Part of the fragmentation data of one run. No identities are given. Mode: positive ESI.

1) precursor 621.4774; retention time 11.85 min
176.158 606
185.146 409
227.059 582
271.105 472
309.346 433
327.380 786
421.079 842
431.111 700
469.566 527
522.839 551
581.752 629
582.743 999
613.920 425
618.353 385
618.719 535
618.785 700
619.721 755
619.768 448

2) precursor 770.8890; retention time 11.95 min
159.036 184
227.053 999
235.237 93
275.284 137
295.077 101
296.325 68
349.356 65
363.089 424
431.109 544
432.116 137
499.127 539
501.137 97
567.146 388
568.151 127
635.166 303
641.442 69
643.688 78
703.180 249

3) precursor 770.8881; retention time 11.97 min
159.036 286
197.072 75
227.055 999
228.053 65
275.290 112
325.051 81
360.043 65
363.093 211
364.116 81
431.109 452
435.092 73
495.544 78
499.129 298
533.249 65
563.980 72
566.289 67
567.149 135
635.163 122

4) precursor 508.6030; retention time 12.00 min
95.130 472
135.114 328
159.039 344
227.056 999
228.060 320
271.109 360
291.348 360
309.282 352
366.349 456
371.239 415
377.111 344
421.474 368
441.304 376
448.113 432
475.030 432
491.763 328
506.068 328
506.802 823

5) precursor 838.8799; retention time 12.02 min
159.038 390
227.056 999
295.068 113
297.139 95
363.097 223
366.146 104
431.113 886
499.141 338
565.516 180
567.152 761
568.162 164
635.172 373
636.167 108
703.188 763
704.194 178
766.833 112
771.207 155
836.945 117

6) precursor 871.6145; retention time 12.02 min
159.037 151
227.057 510
263.260 111
351.120 108
363.092 205
431.122 266
503.455 102
533.125 102
533.501 303
534.505 244
535.511 156
567.156 219
592.544 184
593.552 999
594.553 393
595.554 100
635.165 135
703.185 215

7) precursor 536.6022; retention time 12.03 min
157.139 533
162.183 588
199.048 422
231.031 810
231.904 422
249.277 455
318.956 733
319.942 433
330.052 422
336.948 455
363.128 577
453.999 422
491.061 500
492.781 888
508.780 422
518.789 422
533.607 988
534.812 999

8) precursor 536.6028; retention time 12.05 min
159.039 618
198.070 666
297.324 682
305.306 792
352.953 587
366.424 634
378.464 618
385.354 666
464.757 650
470.017 761
471.001 618
478.750 903
493.784 872
520.371 650
520.815 951
533.572 999
534.590 698
534.810 602

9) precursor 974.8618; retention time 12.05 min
159.040 119
227.053 999
244.055 130
295.073 142
363.040 104
363.090 550
431.106 309
438.705 136
494.790 227
499.126 250
559.782 108
568.163 121
635.165 151
651.579 123
703.176 255
771.200 125
839.211 160
971.955 134

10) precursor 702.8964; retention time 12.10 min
107.994 118
159.000 577
160.006 86
227.003 999
228.006 158
229.010 88
229.100 116
294.915 90
363.007 489
431.011 859
431.135 112
432.012 106
499.008 276
500.025 88
567.010 130
631.011 104
655.690 88
699.584 88

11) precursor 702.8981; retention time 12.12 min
158.962 219
177.139 36
226.950 509
227.948 36
228.954 41
294.934 69
299.125 41
362.924 434
363.924 65
430.911 999
431.914 108
465.431 34
498.898 222
566.886 180
567.891 34
568.910 45
634.867 82
699.685 34

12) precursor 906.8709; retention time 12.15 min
158.963 95
226.950 999
243.061 102
258.940 91
265.956 91
294.936 324
362.921 305
363.932 131
376.269 93
407.448 102
430.911 108
498.897 207
566.884 201
634.879 419
702.859 184
770.847 199
838.803 106
887.547 93

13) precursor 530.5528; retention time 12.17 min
112.073 42
159.002 100
160.003 43
195.183 47
227.005 999
259.980 52
271.244 45
295.002 73
330.207 41
363.012 144
395.821 45
465.111 53
499.012 87
511.095 51
523.464 41
526.963 46
527.424 47
528.671 117

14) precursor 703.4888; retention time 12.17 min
159.002 375
161.138 80
203.115 91
227.003 999
228.008 80
295.017 99
363.011 324
364.011 114
365.019 85
431.016 648
431.943 83
433.026 150
437.338 85
499.021 393
510.348 102
567.022 231
647.012 97
701.721 146

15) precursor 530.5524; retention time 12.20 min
91.005 49
159.003 142
227.007 999
228.006 79
229.013 85
259.973 41
271.245 46
311.112 40
320.273 42
325.014 43
363.015 92
431.019 117
465.333 43
496.928 47
497.438 43
498.432 44
527.652 47
528.669 240

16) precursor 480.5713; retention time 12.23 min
121.099 754
158.151 698
159.966 905
228.241 754
229.231 660
240.273 735
242.307 999
271.318 717
301.215 943
315.987 660
371.727 981
372.164 848
411.277 792
434.964 717
438.353 698
464.523 754
477.499 848

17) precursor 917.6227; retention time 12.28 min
227.009 735
363.015 273
431.014 194
465.345 206
503.370 392
522.374 270
522.725 243
552.409 228
565.389 261
579.406 999
580.409 562
581.411 200
607.407 741
625.914 203
639.443 431
799.746 419
859.788 219
885.765 452

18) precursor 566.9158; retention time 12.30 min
145.137 73
157.025 78
159.002 318
227.004 999
228.012 159
229.007 86
282.346 86
294.062 92
295.007 297
343.239 80
347.901 98
363.013 856
364.014 115
431.015 170
510.667 80
517.672 92
563.479 90
563.578 80

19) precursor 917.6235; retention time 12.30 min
227.004 999
363.005 290
503.377 350
506.382 299
547.346 350
552.401 447
565.382 594
579.396 834
580.404 410
581.406 258
606.393 516
607.395 681
608.393 235
639.430 764
640.438 244
843.746 244
885.752 585
886.771 290

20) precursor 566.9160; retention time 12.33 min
159.001 288
227.005 627
228.011 82
244.008 89
245.197 78
295.005 236
363.010 999
363.124 91
364.010 102
431.015 327
432.007 110
498.589 84
499.014 100
520.704 82
521.752 82
530.647 108
532.482 86
550.692 123

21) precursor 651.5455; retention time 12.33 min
203.197 87
213.177 83
227.006 186
259.193 82
281.203 999
282.207 264
283.210 119
393.350 167
395.370 121
448.000 94
449.025 87
499.043 105
513.514 87
609.698 82
648.590 158
649.574 128
649.614 99
649.654 177

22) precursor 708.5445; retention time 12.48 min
226.948 220
311.931 128
390.315 147
422.902 133
439.200 376
440.203 179
495.260 999
496.266 352
497.263 210
551.322 794
552.323 333
572.862 130
608.389 220
663.451 967
664.447 309
688.470 150
705.134 212
706.470 142

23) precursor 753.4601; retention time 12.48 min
146.115 133
158.964 50
226.950 114
320.863 49
424.262 65
439.391 49
447.909 60
583.298 48
661.363 51
685.326 49
685.432 999
685.510 74
686.435 430
686.530 77
687.441 218
687.516 50
711.350 71
751.527 92

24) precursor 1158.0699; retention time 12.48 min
158.959 74
202.196 40
226.949 182
358.918 48
362.921 50
430.901 108
493.443 39
494.405 41
494.562 999
495.567 444
496.564 169
498.895 93
499.915 39
760.862 39
974.795 61
1126.736 41
1153.267 43
1154.859 39

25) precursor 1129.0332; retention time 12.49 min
158.965 85
159.964 56
226.950 113
228.955 47
362.919 77
424.172 48
430.910 68
447.895 49
464.304 51
466.529 999
466.782 48
467.532 363
468.537 153
468.943 48
556.892 49
685.426 96
686.442 87
1091.632 50

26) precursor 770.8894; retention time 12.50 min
108.080 371
109.087 97
158.962 162
226.952 999
227.962 163
294.939 165
362.923 310
430.915 186
498.902 241
499.909 106
509.994 93
566.887 357
634.874 384
635.873 156
636.870 132
685.442 93
702.866 214
719.894 115

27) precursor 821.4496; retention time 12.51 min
89.876 90
156.142 92
157.146 142
157.171 117
158.974 188
161.110 194
162.121 129
226.954 207
294.932 92
362.916 98
448.371 94
473.010 96
685.438 999
686.435 761
686.565 98
687.442 350
688.447 156
727.460 115

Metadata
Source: Cyanobacteria
Instrument: maXis
Preparation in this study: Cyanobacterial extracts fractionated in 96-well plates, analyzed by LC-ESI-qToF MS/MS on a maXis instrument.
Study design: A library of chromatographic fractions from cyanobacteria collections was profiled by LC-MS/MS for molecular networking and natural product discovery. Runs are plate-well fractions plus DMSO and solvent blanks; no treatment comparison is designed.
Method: LC-ESI-qToF MS/MS, maXis
Project: Cyanobacteria
